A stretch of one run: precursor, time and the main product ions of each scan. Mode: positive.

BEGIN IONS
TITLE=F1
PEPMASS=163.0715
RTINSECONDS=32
105.0320 381
121.0683 99
129.9716 39
139.9818 48
142.9251 76
163.0746 999
END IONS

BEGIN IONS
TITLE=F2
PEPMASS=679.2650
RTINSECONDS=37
337.1035 494
338.1063 108
339.1061 26
365.0951 56
365.1374 999
366.1387 220
367.1489 22
574.0068 23
637.6571 27
END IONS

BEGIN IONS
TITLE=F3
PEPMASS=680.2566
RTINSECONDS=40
105.0314 21
231.0052 25
269.2200 31
303.6845 24
337.0152 23
337.1029 500
338.0713 26
338.1078 120
342.8573 20
365.1357 999
366.1426 128
367.1318 21
398.0818 26
407.0594 31
412.9881 22
461.5190 20
469.0592 26
END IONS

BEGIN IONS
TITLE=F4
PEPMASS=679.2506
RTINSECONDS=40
337.1030 348
338.1031 64
339.1085 24
350.1471 22
365.1362 999
366.1377 272
367.1393 55
368.1621 21
377.3406 20
567.4156 23
END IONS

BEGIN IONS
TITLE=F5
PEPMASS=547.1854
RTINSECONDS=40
115.9545 27
133.9695 24
154.9983 25
188.9112 26
197.0111 24
233.0786 213
263.9432 25
309.0502 32
337.1049 999
338.1103 162
339.1096 26
403.3239 29
417.0801 41
423.1748 35
434.9786 31
435.0736 41
493.4513 25
527.0076 26
END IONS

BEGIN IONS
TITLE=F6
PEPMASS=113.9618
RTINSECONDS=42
90.9458 463
108.9528 237
113.9625 999
END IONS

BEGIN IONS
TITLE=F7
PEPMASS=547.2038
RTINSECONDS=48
233.0761 180
234.0858 31
329.9835 33
336.9420 46
337.1041 999
338.1051 105
369.0846 33
382.8434 47
391.9854 41
417.0834 36
433.7333 31
443.3574 40
448.8746 34
467.8311 40
469.0450 40
516.8766 37
519.0739 36
535.5198 34
END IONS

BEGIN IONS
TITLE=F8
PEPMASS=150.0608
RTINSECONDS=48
77.0371 109
94.0652 76
105.0318 999
106.0361 198
128.0163 76
144.9005 142
150.0620 603
END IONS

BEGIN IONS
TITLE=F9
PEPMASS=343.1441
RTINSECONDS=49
93.0694 33
105.0333 207
106.0368 52
149.0589 34
162.9797 21
163.0753 999
164.0394 37
164.0769 108
212.9845 21
215.0236 24
216.9645 20
218.9844 21
241.1388 21
261.1030 30
267.0074 26
283.0292 43
313.2041 33
331.2187 59
END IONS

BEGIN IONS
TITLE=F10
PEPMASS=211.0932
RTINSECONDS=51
84.9590 56
105.0316 461
149.0586 999
150.0631 142
150.9342 47
151.0653 42
172.9596 39
178.9918 42
END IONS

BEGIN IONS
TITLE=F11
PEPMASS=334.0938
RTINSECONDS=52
105.0317 61
149.0586 999
150.0607 107
197.0085 24
288.0754 23
334.0944 62
END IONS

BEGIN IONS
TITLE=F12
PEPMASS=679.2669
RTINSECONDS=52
283.0756 43
337.1030 660
338.1074 179
339.1068 36
365.1365 999
366.1377 231
376.3687 36
391.0917 29
422.0916 24
470.0789 27
478.7760 37
495.4990 29
497.9914 41
530.3902 32
607.1909 29
613.4455 24
632.5318 30
648.9795 24
END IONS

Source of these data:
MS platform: maXis
Study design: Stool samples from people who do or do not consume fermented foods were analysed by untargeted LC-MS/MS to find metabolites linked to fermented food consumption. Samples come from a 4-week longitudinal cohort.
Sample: run type: blank
Dataset: Danone fermentation study
